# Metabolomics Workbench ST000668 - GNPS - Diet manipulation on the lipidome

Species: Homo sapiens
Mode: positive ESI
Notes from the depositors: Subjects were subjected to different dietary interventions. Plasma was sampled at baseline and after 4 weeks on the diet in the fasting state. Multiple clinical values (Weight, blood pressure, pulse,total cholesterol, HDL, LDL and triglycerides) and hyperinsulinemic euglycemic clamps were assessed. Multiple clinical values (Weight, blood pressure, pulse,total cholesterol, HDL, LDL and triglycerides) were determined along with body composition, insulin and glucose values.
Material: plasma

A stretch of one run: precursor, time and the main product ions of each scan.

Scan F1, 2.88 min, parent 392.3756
392.3730 / 5; 353.3266 / 8; 353.2677 / 41; 282.2789 / 15; 247.2355 / 4; 167.0339 / 16; 151.0970 / 6; 150.0252 / 11; 149.0220 / 100; 121.0281 / 4

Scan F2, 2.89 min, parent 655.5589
655.5615 / 15; 638.3045 / 91; 612.4396 / 9; 597.4482 / 33; 597.3016 / 10; 582.2415 / 32; 577.4800 / 9; 531.2725 / 100; 526.1818 / 8; 508.3745 / 14; 397.2002 / 17; 353.2636 / 8; 279.2298 / 9; 263.1256 / 8

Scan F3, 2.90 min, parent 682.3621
682.3584 / 39; 655.5612 / 14; 655.3346 / 18; 638.3065 / 100; 637.3005 / 13; 597.4442 / 18; 597.3030 / 7; 582.2407 / 39; 581.2463 / 10; 531.2711 / 60; 526.1823 / 10; 525.1756 / 5; 508.3742 / 9; 397.1975 / 7

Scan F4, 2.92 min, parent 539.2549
539.2526 / 8; 531.2723 / 100; 520.3721 / 4; 510.3924 / 23; 510.3452 / 3; 411.1792 / 8; 397.2013 / 13; 307.1154 / 5; 263.1264 / 8; 184.0723 / 17; 175.0133 / 3; 159.0790 / 7; 133.0631 / 3

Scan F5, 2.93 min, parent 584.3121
584.3143 / 19; 575.4635 / 9; 557.4594 / 6; 539.3898 / 19; 539.2539 / 30; 538.3871 / 38; 531.2701 / 100; 510.3892 / 27; 483.1906 / 6; 411.1812 / 7; 397.1935 / 10; 263.1291 / 9; 184.0722 / 16; 159.0802 / 11

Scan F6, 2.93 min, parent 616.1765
616.1727 / 23; 610.4290 / 87; 584.3086 / 28; 575.4664 / 18; 557.3832 / 32; 539.3875 / 15; 539.2535 / 36; 538.3878 / 42; 531.2736 / 91; 510.3918 / 24; 482.3755 / 14; 417.3716 / 100; 159.0786 / 9; 151.0750 / 58

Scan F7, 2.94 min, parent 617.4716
617.4731 / 92; 610.4276 / 100; 584.3152 / 27; 575.4617 / 15; 557.3762 / 24; 539.3838 / 20; 539.2548 / 41; 538.3824 / 46; 531.2720 / 100; 510.3829 / 17; 417.3730 / 85; 397.2010 / 18; 337.2392 / 11; 151.0755 / 22

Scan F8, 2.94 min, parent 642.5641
642.5629 / 41; 626.4000 / 15; 626.3580 / 69; 617.4720 / 100; 617.1849 / 19; 616.1756 / 26; 610.4265 / 67; 539.2513 / 25; 538.3858 / 35; 531.2700 / 78; 510.3884 / 16; 433.3689 / 17; 417.3752 / 65; 337.2346 / 16

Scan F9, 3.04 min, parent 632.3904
632.3818 / 18; 619.4883 / 100; 619.3856 / 11; 618.4749 / 6; 618.3770 / 18; 589.3272 / 17; 579.4946 / 6; 576.3287 / 7; 554.2557 / 5; 553.2532 / 9; 531.2716 / 25; 339.2491 / 11; 317.2678 / 4; 102.1280 / 4

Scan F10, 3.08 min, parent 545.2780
545.2776 / 39; 435.1684 / 100; 379.1058 / 11; 229.0015 / 35; 183.0405 / 18; 165.0299 / 4

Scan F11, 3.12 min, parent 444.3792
444.3731 / 7; 431.3851 / 4; 431.3516 / 7; 402.2583 / 5; 384.2439 / 4; 367.2797 / 100; 360.2462 / 7; 342.2398 / 15; 341.2320 / 5; 323.2283 / 3; 59.0618 / 17

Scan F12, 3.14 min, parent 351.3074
351.3079 / 95; 345.1440 / 9; 331.7804 / 11; 330.0140 / 9; 329.2424 / 100; 328.0753 / 19; 327.2854 / 38; 327.1130 / 9; 326.2406 / 4; 313.3055 / 6; 284.2880 / 23; 253.2551 / 7; 247.8719 / 6; 99.0626 / 4
